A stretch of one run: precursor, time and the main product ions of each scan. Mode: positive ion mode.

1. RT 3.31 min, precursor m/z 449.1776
strong (>30%): 233.0785
medium (5-30%): 239.0908 151.0751 253.0853 430.2211 300.1685 127.0743 446.7466 393.1657 260.0138 225.1091 291.1650 121.1066 104.0707 240.0975 447.4948 222.1156 244.1087 267.1464 271.1513 377.2669 207.0564 307.2184 422.0956 166.0556 336.1523 199.0934 249.1475

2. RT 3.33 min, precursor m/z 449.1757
strong (>30%): 233.0767
medium (5-30%): 239.0900 433.2189 428.8733 104.0686 223.0852 447.1706 234.0832 144.0433 236.0783 111.0424 173.0756 151.0700 217.1029 235.7546 240.0904 419.7499 424.4550 401.2476 234.1396 235.0805 103.0409 317.0271 283.0871 368.1670 361.1214 249.1911 163.0743

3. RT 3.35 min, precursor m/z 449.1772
strong (>30%): 233.0787 239.0895 234.0782 433.2070 217.1061 387.2006 420.1452 253.0851
medium (5-30%): 167.0818 259.0784 287.1454 285.0641 121.1044 233.1188 261.1850 318.0580 129.0569 143.1168 208.0701 116.9877 237.1425 433.2123 235.0898 247.0869 254.0886 303.1272 150.1235 155.0667

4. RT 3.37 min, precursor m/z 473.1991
strong (>30%): 473.2016
medium (5-30%): 181.0482 233.0795 355.1890 297.1762 217.1104 231.1019 437.2180 178.1204 261.1070 345.1785 395.3131 288.2079 422.1284 414.2135 462.2107 223.1271 353.0940 293.1324 423.2441 439.2655 345.1489 426.2227 297.1507 279.1333 291.1176 359.1677 209.0522

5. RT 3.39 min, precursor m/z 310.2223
strong (>30%): 293.1995 133.0908 103.0750 283.0233 136.1221 109.1050 257.1942 155.1288 200.9857 119.0915 277.0724 291.1549 143.0693 147.0986 81.0675 167.1436 101.0589 213.1304 277.1518 157.0935 221.0798 266.1531 109.0628 281.0408 148.1064 175.1481 292.1598 294.1841

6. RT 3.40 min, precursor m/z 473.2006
strong (>30%): 473.1997
medium (5-30%): 462.3987 344.8018 427.2000 327.2747 183.1432 156.0760 374.7190 149.0636 185.0070 87.0559 263.1247 265.1001 295.1235 215.0619 297.1506 357.1399 366.1790 261.1116 328.1852 389.2378 231.1140 110.0706 111.0405 401.6624 263.0938 278.0461 233.0784

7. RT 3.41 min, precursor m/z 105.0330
strong (>30%): 105.0337
medium (5-30%): 104.1112 105.3788 105.3135 105.0790

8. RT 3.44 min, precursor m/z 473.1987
strong (>30%): 473.2011
medium (5-30%): 281.0771 334.1322 219.1007 124.0802 223.0733 261.1174 240.0935 253.1040 325.1309 191.0802 263.1226 340.2613 233.0793 237.1180 393.2323 357.2052 256.0984 392.1844 181.0934 295.1471 411.3131 415.2413 254.1393 289.0992 403.2492 231.1016 419.2573

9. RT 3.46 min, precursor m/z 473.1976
strong (>30%): 473.2005
medium (5-30%): 120.0784 222.1422 131.0468 423.2112 133.0831 177.1076 146.0955 333.1302 423.2603 215.0764 151.1142 436.2124 207.1050 257.1144 174.1261 356.2124 175.1454 193.1359 217.1103 320.1676 137.0840 444.9583 249.1537 102.0706 169.0819 346.1503 83.0176

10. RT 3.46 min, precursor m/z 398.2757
strong (>30%): 398.2797 313.8568 102.1289 342.1085 160.1379 204.1489 207.0278 129.0902 183.1028 236.1671 304.1319 382.1788 260.0522 338.1526 185.1232 223.0795 87.0540 193.1166 303.2139 382.2682 295.1712 379.2194 253.0653 141.0553 122.0843 378.1941 127.0788 197.1124

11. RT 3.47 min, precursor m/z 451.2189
strong (>30%): 155.0693 433.1971 433.2507 233.0794 261.1305 170.0682 391.0949 163.0922 451.2199 444.3337 259.0082 345.7214 319.2115 162.1390 353.7927 305.1694 449.2131 131.0468 161.1003 300.0135 449.2519 257.1463 349.2233 173.0810 327.1559 218.1074 233.1401 284.1386

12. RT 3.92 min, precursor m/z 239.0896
strong (>30%): 239.0913
medium (5-30%): 203.1561 165.0683 211.9335 133.0892 179.1487 84.0533 221.1893 124.0493 177.0210 163.0796 223.0885 141.0601 237.1152 204.0780 223.1334 107.0836
weak (<5%): 199.1384 125.8270

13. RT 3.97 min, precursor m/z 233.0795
strong (>30%): 217.1069 155.0735 173.0831
medium (5-30%): 195.0692 153.0878 215.1231 197.1543 215.1610 217.1426 218.1074 217.7875 175.1822 216.1246
weak (<5%): 218.9803

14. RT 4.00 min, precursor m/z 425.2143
strong (>30%): 425.2198 423.2320 186.9562 376.2328 287.1726 125.0655 345.2448 137.0681 298.1467 388.2096 308.1669
medium (5-30%): 165.0862 171.0990 217.1455 374.2150 205.1272 238.0497 123.0458 124.0869 309.1623 324.7943 326.1464 423.1927 229.1296 274.1121 334.2088 159.1207 193.1581

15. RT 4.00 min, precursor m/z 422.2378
strong (>30%): 387.1993 227.1320 388.2033 246.1442 269.1288 244.1335 202.9209 172.1068 356.1599 181.0481 152.0835 238.0620 357.2412 189.0824 141.0860 265.1065 389.2063 89.0594 228.1286 313.1353 231.1270 126.0657 137.1376 150.0944 195.1330 198.0625 306.1392 403.2256

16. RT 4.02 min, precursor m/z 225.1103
strong (>30%): 208.1420 205.0731 200.9716 209.1470 207.1366 111.0866 149.1024 93.0677 155.9717 209.1212 213.0405
medium (5-30%): 175.1033

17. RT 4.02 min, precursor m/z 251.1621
strong (>30%): 251.1599
medium (5-30%): 233.2009 111.1222 123.1123 133.0961 123.0770 233.1372 140.1407 111.0782 217.1221 207.0536 151.1435 245.2935 230.8692
weak (<5%): 177.1480

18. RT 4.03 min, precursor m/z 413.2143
strong (>30%): 413.2167 379.2465
medium (5-30%): 330.6712 127.1147 219.2127 167.1411 171.0782 206.1221 312.1405 227.1269 153.1001 315.1931 163.1075 261.1659 380.2576 163.0694 245.0836 293.1630 399.2754 334.2052 185.1172 197.0790 342.1528 107.0466 143.0670 249.1098 155.1028 116.0693

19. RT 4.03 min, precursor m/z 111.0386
strong (>30%): 88.0239 105.0139 87.0020 99.0189 111.0377 97.0329 79.0151

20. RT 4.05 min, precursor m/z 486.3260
strong (>30%): 486.3283 103.0763 451.2812 175.0743 429.1783 133.0914
medium (5-30%): 466.8205 233.0854 318.6682 205.0872 165.0963 209.1297 147.1069 174.1024 405.2758 484.2803 239.1366 433.2734 397.2003 425.1803 430.2621 435.2910 123.1166 261.0404 360.1401 385.2433 140.0677 177.1108

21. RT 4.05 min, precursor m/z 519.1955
strong (>30%): 519.1935
medium (5-30%): 482.2016 451.9929 183.1028 316.7866 110.0747 123.1144 295.1096 349.2046 163.1099 517.3113 216.0804 227.1178 121.1000 207.1021 517.2847 262.9292 429.2760 486.3094 271.1643 516.2381 246.1534 363.2585 465.2643 279.1243 146.1050 214.1298 283.0906

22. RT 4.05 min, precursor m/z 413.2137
strong (>30%): 413.2130 296.7614 395.2376 210.1025 391.6729
medium (5-30%): 263.1807 163.0845 175.1111 379.2451 393.0985 239.1089 251.1407 343.0356 362.2369 151.0701 211.0920 393.2916 221.1483 261.1079 193.1524 235.1325 343.1424 411.2402 107.0835 162.0909 287.1758 241.0804 381.1844

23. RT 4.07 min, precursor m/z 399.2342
strong (>30%): 399.2342
medium (5-30%): 84.0841 101.0627 234.1091 193.1190 184.1262 324.1599 397.1721 162.1388 331.2095 384.2037 111.0843 245.1810 330.1214 99.0424 112.0796 345.2479 210.1195 281.1336 110.0099 209.1093 312.2032 260.1320 195.0993 155.1028 248.1032 279.1073 291.2018

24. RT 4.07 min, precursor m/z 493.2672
strong (>30%): 491.2800 476.2730 419.7008 227.1275 175.1504 181.0505 183.1375 298.1070 415.2450 473.2322 179.1084 377.1041
medium (5-30%): 474.1763 262.1044 335.0883 305.1590 440.2443 191.0966 459.2669 359.1293 261.1012 287.1452 439.2313 477.2579 101.0627 149.0924 326.1781 455.2908

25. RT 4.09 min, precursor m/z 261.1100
strong (>30%): 261.1122
medium (5-30%): 166.0966 107.0877 241.1267 101.0609 244.1645 143.1192 189.1616 183.1297 225.1597 161.0927 161.1356 179.0634 227.1658
weak (<5%): 252.1026

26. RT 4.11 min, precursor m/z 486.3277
strong (>30%): 486.3266 89.0576
medium (5-30%): 235.1024 125.0589 191.1686 217.1721 261.1694 483.4955 84.0843 89.9906 103.0754 209.1501 186.1364 269.1715 130.0838 147.1006 211.1299 195.1388 151.0826 179.0371 125.0923 203.0741 187.1032 209.1099 236.0880 341.1537 412.1046 151.1119

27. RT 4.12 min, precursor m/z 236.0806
strong (>30%): 236.0813 155.0718
medium (5-30%): 173.0838 185.0099 159.0632 167.0013 103.0714 124.0450 181.0602 110.1020 223.0768 114.0628 111.0762 219.1114 195.1154 185.0477 111.9705 156.0737 181.0323 100.9951 163.0251 218.1077 117.0568 200.2257 188.9897 126.0390 206.9480
weak (<5%): 102.0688

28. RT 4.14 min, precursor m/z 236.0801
strong (>30%): 236.0776 214.0847
medium (5-30%): 119.0893 203.0285 155.0718 181.0672 175.0323 141.0293 192.1426 218.1250 226.0705 123.0108 163.0846 219.1185 159.0078 195.1080 221.0354 160.0700 205.0190 177.1215 117.0544 207.0679 193.0862
weak (<5%): 209.1298 175.0770

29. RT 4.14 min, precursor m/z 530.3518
strong (>30%): 530.3537 103.0754
medium (5-30%): 147.1026 168.0779 162.9019 149.1121 479.3512 268.1578 411.2691 86.0959 288.1943 168.1036 179.1326 311.0947 354.0471 528.1882 346.1837 413.1257 489.0359 153.0411 273.1715 275.2026 289.1434 380.2111 364.2035 299.1120 117.0923 131.1037

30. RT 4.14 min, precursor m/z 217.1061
strong (>30%): 181.0882 155.0726 217.1049 173.0796 185.0827 143.1050 89.0575 148.9786 201.1475 189.1015 171.1380 117.0566 101.0649 199.1355
medium (5-30%): 183.1620

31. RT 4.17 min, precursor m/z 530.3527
strong (>30%): 530.3525 278.1843 103.0744
medium (5-30%): 429.2690 284.1452 130.0700 233.1279 500.7639 217.1132 127.0765 207.1708 137.0560 235.1721 492.3031 123.0813 480.2262 209.1355 265.1582 291.1547 143.1049 455.1896 89.0575 103.0955 201.1519 315.0694 477.3249 195.0135 105.0729

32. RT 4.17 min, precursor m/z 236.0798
strong (>30%): 236.0824 214.0852 155.0680
medium (5-30%): 137.0584 124.0448 145.0856 219.0978 163.0299 174.0762 166.1222 227.0579 99.0817 223.0943 119.0827 221.0383 231.9971 181.0775 204.1119 218.1103 125.0209 206.1106 118.0286

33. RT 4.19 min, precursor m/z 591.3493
strong (>30%): 278.1923 279.1964
medium (5-30%): 405.2601 457.2151 216.1039 248.9655 591.3428 155.0867 156.1033 191.0872 547.1863 547.1073 362.1690 207.1108 278.2306 253.0821 251.0779 574.1708 264.1816 111.0803 267.1074 573.2947 201.1266 180.1078 218.1074 280.2049 340.1098 374.1919

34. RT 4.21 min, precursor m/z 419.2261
strong (>30%): 227.1269 213.1127 401.2195 231.1236 383.2402 385.2467 245.1377 279.0710
medium (5-30%): 287.2060 383.2053 233.1460 307.0891 228.1266 279.1606 139.0718 181.0506 97.0974 273.0694 167.0663 214.1151 175.0952 120.0826 232.1236 191.0912 222.0827 191.0720 385.2088 417.1554

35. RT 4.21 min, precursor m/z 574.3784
strong (>30%): 574.3775
medium (5-30%): 133.0868 278.1978 572.3519 336.1592 258.0554 229.1354 537.0353 117.0952 163.0870 519.3500 140.0676 114.1347 500.2477 189.0576 217.1599 235.0714 197.1317 373.2384 352.2199 360.2078 455.1983 337.1112 150.0431 335.1941 362.1270 433.2152 155.0691

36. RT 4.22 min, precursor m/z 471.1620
strong (>30%): 471.1598
medium (5-30%): 236.0844 379.2035 144.1078 351.1723 231.1167 146.0689 197.0787 261.1880 335.0988 159.1255 279.0909 261.1034 389.8376 179.1032 439.2399 107.0855 469.2674 165.0911 343.2195 388.6531 193.0832 378.1899 167.1074 239.1365 372.1024 229.1474 277.1614

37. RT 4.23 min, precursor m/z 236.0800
strong (>30%): 236.0803 155.0706
medium (5-30%): 163.0269 214.0831 229.0741 146.0376 105.0361 136.0523 172.0596 181.0532 145.0160 111.0403 84.9302 157.0683
weak (<5%): 220.1494 174.0786 180.9997 205.0358 185.0175 92.8912 167.0303 159.0352 94.1292 218.1130 196.8917 127.0764

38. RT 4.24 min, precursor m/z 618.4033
strong (>30%): 618.4052 103.0746
medium (5-30%): 601.3114 329.9662 149.0633 348.1760 161.1001 183.0623 283.1706 279.1639 398.0721 216.1299 249.1816 463.9724 534.3618 301.1090 379.1879 382.2250 427.1458 616.3751 183.0999 604.8019 104.0909 616.3257 455.1976 561.3381 167.0714 365.1976

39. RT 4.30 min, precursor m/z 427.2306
strong (>30%): 427.2299
medium (5-30%): 425.2647 425.2127 179.0689 253.0981 125.0922
weak (<5%): 139.1142 201.0901 211.1356 305.1905 245.1536 291.1991 127.0744 209.1615 285.0880 181.1178 205.1245 375.2258 251.2040 375.1503 183.0976 241.2690 421.1937 193.1195 375.2543 387.2364 105.0669 206.1622

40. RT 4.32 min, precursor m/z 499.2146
strong (>30%): 499.2164
medium (5-30%): 166.0915 497.1939 183.1136 177.1321 259.1650 272.2458 147.0486 402.2802 380.2576 492.1843 109.1029 140.1431 205.1301 233.1250 210.1603 250.1180 196.0756 497.2264 381.1730 404.2283 405.2001 232.1396 340.2213 463.2669 184.0726 497.2687 161.0903

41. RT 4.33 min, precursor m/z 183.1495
strong (>30%): 183.1469 156.1393
medium (5-30%): 139.0790 159.9719 157.1374 143.9195 165.0734

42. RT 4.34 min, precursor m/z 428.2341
strong (>30%): 426.3170 101.0589 261.1402 119.0871 395.2153 376.2213 227.1359 299.2015 411.2415 167.1025 211.1419 209.1212 395.2484 393.2296 225.1509 216.1331 259.1478 96.0855 405.1801 425.3160 230.0815 223.1300 253.1517 290.1720 225.1270 211.1325 293.1494 375.2348

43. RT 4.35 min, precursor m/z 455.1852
strong (>30%): 455.1860 453.2827 453.2429 452.1494 177.0844 356.8504 149.0902 305.0687 156.0834 173.0626 239.0880 195.1052 249.0407 235.1661 157.0984 221.1122 453.3507 140.0654 257.0793 284.1989 375.2140 419.2413 453.1830 227.9394 233.1340 240.0844 437.2385 439.2360

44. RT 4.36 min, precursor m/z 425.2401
strong (>30%): 423.2317 231.0806 259.1617 243.1250 317.2043 370.1840 316.2314 209.1125 267.1203 140.0724 163.1150 409.2557 245.1440 266.0751 257.1463 143.1097 221.1566 380.2691 207.0935 393.2562 415.7764 387.2242 225.1388 279.0811 304.1770 386.1140
medium (5-30%): 207.0621 292.1970

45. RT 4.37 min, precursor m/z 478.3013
strong (>30%): 261.1125 153.1690 99.0440 283.1493 239.0937 333.1629 177.0580 189.1234 299.1464 433.2115 441.3134 443.3328 476.2726 165.1245 263.1229 349.2493 405.2360 425.2637 427.2656 441.1798 201.1153 305.1717 113.0606 137.0584 271.0989 377.2321 387.2321 422.2589

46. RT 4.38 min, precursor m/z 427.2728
strong (>30%): 375.2578 425.2093 236.1702 101.0549 97.0623 165.0504 217.1425 224.1050 421.9036 123.1343 143.0883 153.0976 391.2444 279.1310 249.0721 253.1453 381.2428 231.0958 386.1923 122.1063 151.0726 247.1276 261.1048 195.1441 123.1167 233.0825 390.1952 100.0522

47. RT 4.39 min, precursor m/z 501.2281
strong (>30%): 501.2296
medium (5-30%): 499.2958 445.0254 213.0810 204.1404 207.1393 468.2657 133.0892 172.0572 163.0516 245.2000 263.1711 370.1458 249.1411 445.3106 173.0600 283.1661 321.0504 257.1877 436.2497 310.2502 380.2846 431.2359 447.1920 93.0696 219.1450 400.3047 486.2789

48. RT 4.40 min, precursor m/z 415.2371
strong (>30%): 415.2319 125.0949 364.2906 105.0688 102.0947 252.1973 364.1692
medium (5-30%): 251.1628 335.2144 397.3035 243.1395 191.0667 193.1165 257.1335 302.1403 170.1512 97.0995 167.0716 220.0906 297.1657 307.1904 228.1316 147.0799 155.1114 171.1035 227.1271 231.1259 239.1674

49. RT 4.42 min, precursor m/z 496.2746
strong (>30%): 201.1141 111.0409 217.1049 263.1489 173.0811 263.2055 167.1051 169.1182 215.1815 226.1244 264.1542 121.0979 379.0570 153.1223 291.2092 461.2878 158.0935 345.1342 153.0879 157.0847 255.1389 209.0752 380.6765 95.0865 155.1758 283.1477 155.0696 211.1327

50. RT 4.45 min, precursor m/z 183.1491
strong (>30%): 183.1467 156.1364 138.1242 110.0331 143.9984 159.9668 165.1399 157.1434 155.0323 158.9754 165.0939
medium (5-30%): 113.9672 177.9825 123.0837 139.0721 123.1146 97.9674 155.0496 160.0726 84.9652 160.9693

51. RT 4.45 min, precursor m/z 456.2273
strong (>30%): 239.1254 456.2280
medium (5-30%): 240.1247 153.0879 267.1628 239.0895 203.1420 359.1227 440.2954 239.1708 439.2668 298.2121 321.1611 327.1454 164.1986 165.0505 293.0679 202.1063 113.0586 177.1110 304.1253 305.2044 315.2003 436.2335 211.0938 343.6807 454.2558 261.0408

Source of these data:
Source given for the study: Homo sapiens
Mass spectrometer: maXis
Preparation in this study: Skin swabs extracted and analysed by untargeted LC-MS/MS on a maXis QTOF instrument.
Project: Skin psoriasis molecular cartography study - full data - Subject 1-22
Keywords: Skin, Psoriasis
